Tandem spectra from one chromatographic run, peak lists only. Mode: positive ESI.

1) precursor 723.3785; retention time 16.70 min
102.057:9
135.001:9
177.093:8
182.080:16
184.859:9
185.165:85
201.087:9
213.160:100
214.162:18
215.104:9
217.117:12
229.132:9
241.075:8
243.148:8
259.094:9
274.088:15
351.752:8
414.234:15
415.168:8
438.228:9
460.236:19
463.194:10
515.275:10
675.367:9
719.706:9
721.323:9
721.365:11
721.809:9

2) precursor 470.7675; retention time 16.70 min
103.054:10
120.081:87
121.085:18
129.104:12
132.101:8
147.118:9
149.132:9
166.088:7
197.126:7
199.110:7
227.175:8
229.152:16
233.164:100
234.167:18
235.107:8
237.112:7
243.131:9
243.157:7
244.128:26
248.158:13
261.159:21
330.197:7
331.176:6
360.225:8
433.230:6
446.261:37
447.262:9
453.346:7

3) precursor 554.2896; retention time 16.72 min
116.072:7
120.080:17
129.101:11
132.102:7
136.075:8
143.081:16
159.092:7
161.092:33
166.085:50
167.089:8
171.076:14
173.128:100
174.131:16
189.086:76
201.123:69
202.124:8
249.122:10
260.197:7
267.134:42
268.137:10
270.143:23
271.150:9
288.155:19
318.144:41
319.147:9
336.154:9
353.177:7
518.261:7

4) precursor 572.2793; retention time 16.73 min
95.016:7
110.074:10
120.080:7
136.075:22
146.061:7
166.084:8
174.088:7
174.133:8
191.083:7
201.122:10
215.137:12
226.118:16
228.135:7
229.154:7
233.092:19
250.119:100
251.120:19
258.142:9
278.112:30
279.118:10
295.166:13
297.149:8
329.163:7
373.183:8
374.164:13
375.188:7
391.197:16
468.209:8

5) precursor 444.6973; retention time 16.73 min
119.048:9
127.049:29
132.102:27
133.103:10
136.075:100
137.080:9
145.059:15
173.054:18
173.129:8
201.121:14
214.163:9
215.101:10
215.139:9
216.145:8
219.137:9
221.092:17
227.179:8
229.152:17
231.173:8
279.102:10
290.111:9
295.166:9
315.165:12
336.117:9
387.217:8
394.179:8
422.167:10
426.269:9

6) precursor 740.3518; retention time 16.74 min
136.072:7
166.080:3
171.111:9
217.170:4
222.120:3
226.120:3
229.183:4
242.150:4
279.134:100
280.138:29
281.134:3
300.153:5
304.174:4
316.100:4
342.124:3
359.098:3
375.154:4
385.139:5
392.213:4
409.211:6
469.174:4
474.215:5
510.248:5
530.777:4
537.325:3
573.289:5
664.266:3
738.374:6

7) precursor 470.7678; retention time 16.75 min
120.080:100
121.085:16
133.060:8
136.076:15
166.084:8
173.124:9
187.140:8
199.107:10
201.122:12
211.141:8
223.111:10
228.131:8
229.115:12
230.152:8
233.164:97
234.167:19
235.105:9
242.145:8
243.132:10
244.130:13
248.163:15
261.158:18
283.138:8
330.181:11
446.259:27
447.263:12
447.721:9
453.342:22

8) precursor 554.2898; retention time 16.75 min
120.080:14
128.106:10
129.102:28
130.065:7
132.099:11
143.082:8
159.093:21
161.093:25
166.086:26
171.076:10
173.128:100
174.133:10
189.086:38
201.123:31
216.140:13
217.095:7
221.123:10
229.154:11
249.122:11
267.136:24
270.144:14
271.144:10
272.146:9
318.144:12
318.197:7
336.156:8
343.191:8
354.169:11

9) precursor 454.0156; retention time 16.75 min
102.052:19
118.088:8
120.077:12
127.049:7
128.107:7
129.102:16
132.103:16
136.076:18
137.075:8
167.119:9
173.054:7
173.127:100
174.130:10
186.123:11
187.144:13
200.139:15
201.122:15
215.145:8
228.133:17
229.152:28
243.143:10
254.157:12
279.164:8
293.158:9
314.192:11
351.701:20
386.176:19
401.226:12

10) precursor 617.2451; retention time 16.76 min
101.070:18
120.081:75
121.084:11
136.074:10
166.086:100
167.087:19
175.067:12
185.164:51
186.167:10
199.073:10
213.158:86
223.105:13
229.155:9
251.104:14
265.100:9
276.135:14
277.119:25
278.114:13
293.148:10
294.147:19
350.166:10
405.179:10
421.684:16
430.192:10
430.702:11
485.713:18
559.344:9
590.216:9

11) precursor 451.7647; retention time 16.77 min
118.087:7
120.081:6
129.102:12
130.052:3
132.101:5
136.075:5
173.128:100
174.132:11
186.119:5
187.144:3
201.122:15
205.110:5
209.093:3
215.143:4
226.118:8
229.150:3
243.140:5
254.161:12
271.151:4
279.160:4
284.160:4
302.171:5
351.699:7
352.204:6
384.198:4
386.182:6
401.228:8
435.332:4

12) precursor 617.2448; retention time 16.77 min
101.071:9
120.082:31
121.085:6
136.074:6
166.086:100
167.090:12
185.164:54
186.167:14
197.123:6
201.120:9
213.159:50
214.158:13
223.106:14
223.170:7
251.102:9
276.134:10
277.118:25
294.145:15
298.136:7
350.176:6
378.234:6
388.157:6
415.219:7
421.680:9
430.195:8
477.193:7
485.712:10
568.250:7

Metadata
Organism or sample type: Homo sapiens
Acquired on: maXis
Material: sputum
Clinical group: cystic fibrosis
Method: maXis instrument, HPLC
Study: CF sputum HPLC CF v non-CF maxis
Keywords: Cystic Fibrosis
Repository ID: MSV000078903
